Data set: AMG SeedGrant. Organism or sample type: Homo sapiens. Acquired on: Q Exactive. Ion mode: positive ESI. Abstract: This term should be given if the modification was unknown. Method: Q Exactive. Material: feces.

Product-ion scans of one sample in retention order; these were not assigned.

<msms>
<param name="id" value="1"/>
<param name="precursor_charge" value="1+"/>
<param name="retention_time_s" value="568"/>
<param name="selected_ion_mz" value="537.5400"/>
<Mz>281.2948 282.2788 299.3052 519.5244 537.5351</Mz>
<rel>6338 10000 5996 247 8579</rel>
</msms>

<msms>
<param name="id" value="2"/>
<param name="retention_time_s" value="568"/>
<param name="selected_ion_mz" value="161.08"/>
<Mz>79.0297 81.0453 82.0531 83.0609 93.0452 95.0608 96.0449 105.0449 107.0608 108.0559 111.0555 119.0605 120.0558 121.0636 134.0713 138.0661 144.0555 161.0820</Mz>
<rel>944 195 267 186 2463 545 674 208 405 272 239 683 7134 2847 1880 590 187 10000</rel>
</msms>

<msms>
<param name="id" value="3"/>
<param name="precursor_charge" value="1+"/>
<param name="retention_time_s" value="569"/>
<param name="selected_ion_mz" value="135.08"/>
<Mz>81.0452 82.0531 83.0245 84.0323 93.0452 94.0530 95.0607 108.0560 108.0684 109.0397 112.0633 120.0557 135.0790</Mz>
<rel>175 185 301 1019 9194 7974 392 162 286 168 101 117 10000</rel>
</msms>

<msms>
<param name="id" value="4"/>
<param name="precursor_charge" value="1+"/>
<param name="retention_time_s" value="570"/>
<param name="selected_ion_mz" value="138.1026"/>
<Mz>80.0500 81.0452 82.0530 82.0656 83.0609 84.0561 94.0655 95.0607 96.0560 96.0812 97.0400 97.0764 98.0843 110.0715 111.0557 111.0919 121.0761 138.1024</Mz>
<rel>517 272 103 433 531 171 371 915 579 316 559 2769 261 214 107 658 2286 10000</rel>
</msms>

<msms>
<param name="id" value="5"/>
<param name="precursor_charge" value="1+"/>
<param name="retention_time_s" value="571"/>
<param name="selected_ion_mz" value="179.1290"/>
<Mz>95.0607 96.0559 97.0400 97.0763 110.0715 111.0918 112.0872 120.0558 121.0761 136.0867 137.0821 137.1070 138.0661 138.1024 139.1102 161.0821 162.1023 179.1285</Mz>
<rel>1364 333 2756 479 451 470 217 493 294 636 10000 306 456 1130 238 326 917 3005</rel>
</msms>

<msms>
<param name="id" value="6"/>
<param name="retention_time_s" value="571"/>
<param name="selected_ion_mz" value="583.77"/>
<Mz>99.0805 115.0755 117.0912 130.0863 148.0967 160.1335 175.1329 188.1279 233.1747 246.1688 283.2823 291.2135 297.7140 304.2119 361.0022 362.2551 447.3450 538.5378</Mz>
<rel>532 1929 10000 8926 528 2971 4497 3367 4077 1716 599 526 712 880 453 462 482 2998</rel>
</msms>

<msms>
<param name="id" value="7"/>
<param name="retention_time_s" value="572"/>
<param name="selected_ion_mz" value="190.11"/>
<Mz>80.0500 85.0402 107.0609 108.0559 110.0714 111.0796 122.0713 124.0871 136.0869 147.0663 148.0865 149.0232 149.0820 150.0898 163.0977 167.0065 173.0820 190.1082</Mz>
<rel>854 488 270 953 446 471 711 309 232 237 858 1063 10000 1236 1065 767 1001 5078</rel>
</msms>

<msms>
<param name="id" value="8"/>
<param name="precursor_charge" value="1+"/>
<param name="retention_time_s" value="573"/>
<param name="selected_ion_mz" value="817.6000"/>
<Mz>87.0445 97.0651 99.0808 101.0964 108.0861 115.0755 117.0912 131.0701 157.1225 166.1270 175.1326 233.1745 291.2143 349.2576 407.2978 480.2762 710.2769 752.4606</Mz>
<rel>1949 523 2161 1444 575 4636 10000 1890 2037 736 6084 5122 811 446 682 432 406 400</rel>
</msms>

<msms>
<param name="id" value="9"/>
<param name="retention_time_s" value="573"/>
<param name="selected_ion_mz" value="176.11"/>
<Mz>82.0530 93.0452 94.0529 95.0606 108.0560 108.0685 109.0398 120.0558 134.0712 135.0790 136.0741 136.0864 149.0819 153.0897 161.0820</Mz>
<rel>1919 393 1226 618 149 411 214 265 3010 10000 486 129 321 302 364</rel>
</msms>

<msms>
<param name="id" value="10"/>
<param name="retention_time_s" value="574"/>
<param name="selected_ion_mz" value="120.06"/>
<Mz>79.0296 80.0374 93.0451 103.0546</Mz>
<rel>6355 627 10000 230</rel>
</msms>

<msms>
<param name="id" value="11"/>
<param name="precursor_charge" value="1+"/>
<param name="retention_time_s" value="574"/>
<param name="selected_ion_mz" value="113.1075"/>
<Mz>79.0547 81.0578 82.0658 83.0609 84.0812 85.0766 86.0607 86.0798 90.0011 94.0656 95.0607 96.0448 96.0811 99.0062 113.1075</Mz>
<rel>439 469 323 4458 230 338 353 229 171 232 453 275 10000 356 6812</rel>
</msms>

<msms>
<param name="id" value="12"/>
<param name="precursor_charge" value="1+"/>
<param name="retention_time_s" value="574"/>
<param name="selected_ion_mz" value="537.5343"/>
<Mz>207.9084 281.2946 282.2787 299.3053 363.3645 496.2155 519.5278 537.5350</Mz>
<rel>112 5356 10000 5586 107 125 130 7061</rel>
</msms>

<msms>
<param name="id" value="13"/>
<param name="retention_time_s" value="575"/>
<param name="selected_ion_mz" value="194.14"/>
<Mz>83.0611 85.0767 95.0607 97.0764 109.0764 110.0716 111.0920 112.0872 125.0823 136.0868 150.1027 151.0973 152.0932 152.1181 153.1133 167.1290 177.1132 194.1400</Mz>
<rel>1133 1650 790 758 999 2200 2935 4585 710 5347 703 2094 882 1171 4043 826 7183 10000</rel>
</msms>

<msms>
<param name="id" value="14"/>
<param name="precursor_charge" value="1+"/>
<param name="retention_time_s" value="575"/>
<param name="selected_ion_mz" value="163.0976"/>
<Mz>81.0453 82.0530 95.0607 97.0766 98.0716 105.0450 108.0560 109.0762 110.0718 120.0556 121.0763 122.0471 122.0714 123.0791 136.0869 140.0818 146.0710 163.0976</Mz>
<rel>4963 5288 1017 171 443 154 139 106 129 184 428 118 7534 7407 2859 1002 780 10000</rel>
</msms>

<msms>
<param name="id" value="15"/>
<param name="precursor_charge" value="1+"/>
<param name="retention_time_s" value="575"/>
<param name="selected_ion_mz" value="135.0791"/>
<Mz>82.0530 83.0244 84.0324 93.0451 94.0529 95.0609 108.0689 135.0790</Mz>
<rel>242 322 1138 9658 8735 393 217 10000</rel>
</msms>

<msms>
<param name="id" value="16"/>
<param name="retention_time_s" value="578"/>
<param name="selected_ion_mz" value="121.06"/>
<Mz>79.0300 80.0375 80.0499 81.0453 94.0482 94.0532 94.0653 95.0608 106.0403 106.0527 121.0636</Mz>
<rel>195 472 435 9683 110 140 453 121 685 124 10000</rel>
</msms>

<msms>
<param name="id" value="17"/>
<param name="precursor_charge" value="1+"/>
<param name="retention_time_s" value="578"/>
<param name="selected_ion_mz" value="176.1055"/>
<Mz>82.0530 93.0451 94.0529 95.0608 108.0558 108.0680 109.0397 120.0557 134.0713 135.0790 136.0743 148.0870 149.0822 153.0895 161.0822 176.1056</Mz>
<rel>1840 483 1323 682 106 511 125 293 3311 10000 522 108 344 336 276 8018</rel>
</msms>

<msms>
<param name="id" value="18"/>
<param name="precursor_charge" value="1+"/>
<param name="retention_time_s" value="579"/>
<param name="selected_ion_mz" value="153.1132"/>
<Mz>83.0609 85.0765 95.0608 97.0765 109.0763 110.0716 111.0678 111.0798 111.0919 112.0872 113.0950 126.1027 136.0869 153.1133</Mz>
<rel>136 842 1597 161 397 1073 176 916 2343 10000 164 195 3125 5337</rel>
</msms>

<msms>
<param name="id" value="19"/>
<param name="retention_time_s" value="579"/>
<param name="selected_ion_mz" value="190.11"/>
<Mz>80.0500 85.0402 107.0605 108.0559 110.0714 111.0793 122.0716 147.0665 148.0741 148.0867 148.9956 149.0234 149.0820 150.0898 163.0975 167.0063 173.0820 190.1082</Mz>
<rel>1113 450 360 1049 420 270 590 281 263 872 271 814 10000 1024 778 663 878 5142</rel>
</msms>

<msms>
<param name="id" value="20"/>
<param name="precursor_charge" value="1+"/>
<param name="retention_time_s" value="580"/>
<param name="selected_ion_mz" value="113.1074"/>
<Mz>79.0548 81.0577 82.0655 83.0609 84.0814 85.0766 86.0605 86.0799 90.0014 94.0653 95.0608 96.0449 96.0812 99.0063 113.1075</Mz>
<rel>350 339 231 2761 180 274 418 161 221 213 380 267 10000 145 6660</rel>
</msms>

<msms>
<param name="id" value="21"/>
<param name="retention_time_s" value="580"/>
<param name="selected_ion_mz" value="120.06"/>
<Mz>79.0296 80.0374 93.0452 111.0556</Mz>
<rel>6501 575 10000 142</rel>
</msms>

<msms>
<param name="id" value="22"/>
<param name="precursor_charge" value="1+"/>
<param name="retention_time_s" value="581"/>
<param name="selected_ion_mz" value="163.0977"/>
<Mz>81.0453 82.0531 83.0609 95.0608 97.0761 98.0716 99.0558 107.0609 110.0716 120.0559 121.0761 122.0714 123.0792 136.0867 140.0818 146.0710 163.0976</Mz>
<rel>4580 6357 100 943 131 464 122 113 98 153 425 6821 9102 2598 1042 541 10000</rel>
</msms>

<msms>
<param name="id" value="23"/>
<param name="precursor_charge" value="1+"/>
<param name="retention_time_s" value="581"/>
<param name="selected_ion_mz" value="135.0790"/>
<Mz>81.0453 82.0530 83.0245 84.0323 93.0452 94.0530 95.0609 108.0559 108.0686 109.0400 120.0554 135.0790</Mz>
<rel>203 236 306 1044 10000 9561 382 166 296 137 152 9897</rel>
</msms>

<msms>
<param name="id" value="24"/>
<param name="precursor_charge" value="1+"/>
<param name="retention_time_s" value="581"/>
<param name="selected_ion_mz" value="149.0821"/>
<Mz>80.0502 81.0452 83.0609 84.0562 85.0401 95.0608 105.0455 107.0606 108.0565 108.0684 109.0635 109.0759 121.0285 122.0714 132.0557 140.0818 149.0822</Mz>
<rel>115 668 327 68 931 146 79 1061 1567 5952 330 358 514 4211 283 1116 10000</rel>
</msms>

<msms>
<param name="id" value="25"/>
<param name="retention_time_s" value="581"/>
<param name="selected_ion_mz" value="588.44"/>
<Mz>86.0605 99.0809 102.0776 115.0756 117.0912 144.1018 175.1324 202.1432 220.1542 233.1746 260.1847 275.7013 278.1958 291.2136 304.7229 333.7415 349.2567 447.3452</Mz>
<rel>10000 181 421 594 3120 2520 1687 668 236 1689 247 384 172 319 175 191 201 216</rel>
</msms>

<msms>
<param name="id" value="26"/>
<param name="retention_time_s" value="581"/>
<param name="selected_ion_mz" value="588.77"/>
<Mz>86.0605 87.0635 102.0774 115.0757 117.0912 131.0982 144.1017 175.1326 189.1401 202.1436 220.1545 233.1747 260.1849 275.7007 278.1956 291.2162 349.2588 407.3010</Mz>
<rel>10000 257 539 298 2766 335 2120 1337 263 540 138 1254 287 322 159 402 142 140</rel>
</msms>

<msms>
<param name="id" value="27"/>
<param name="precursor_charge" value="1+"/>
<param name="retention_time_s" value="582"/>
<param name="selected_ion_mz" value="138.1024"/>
<Mz>80.0500 81.0451 82.0531 82.0658 83.0609 84.0560 94.0654 95.0607 96.0560 96.0811 97.0401 97.0764 98.0843 110.0717 111.0554 111.0919 121.0761 138.1024</Mz>
<rel>513 288 72 359 575 239 341 913 417 324 486 2908 293 180 138 636 2588 10000</rel>
</msms>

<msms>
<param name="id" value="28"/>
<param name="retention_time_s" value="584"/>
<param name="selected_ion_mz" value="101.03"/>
<Mz>76.0399 83.0245 83.0497 83.0610 84.0449 84.0687 84.0813 86.0843</Mz>
<rel>153 458 384 274 385 2637 10000 1164</rel>
</msms>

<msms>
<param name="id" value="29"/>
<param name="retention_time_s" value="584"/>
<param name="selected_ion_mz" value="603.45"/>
<Mz>115.0757 117.0912 124.0905 130.0863 132.8559 160.1338 175.1325 188.0534 188.1279 219.2434 233.1746 246.1683 279.2614 291.2183 304.2103 349.2585 431.3792 447.3489</Mz>
<rel>856 10000 540 9082 467 3215 4773 523 2683 497 5684 1398 497 679 567 648 577 603</rel>
</msms>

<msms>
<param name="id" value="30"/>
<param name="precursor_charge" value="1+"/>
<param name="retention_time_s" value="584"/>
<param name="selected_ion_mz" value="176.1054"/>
<Mz>82.0531 83.0608 93.0451 94.0529 95.0608 96.0446 108.0684 109.0397 120.0557 134.0712 135.0790 136.0742 136.0865 149.0820 153.0893 161.0820 176.1056</Mz>
<rel>1918 121 329 1248 810 114 471 113 219 2871 10000 335 131 276 371 323 7773</rel>
</msms>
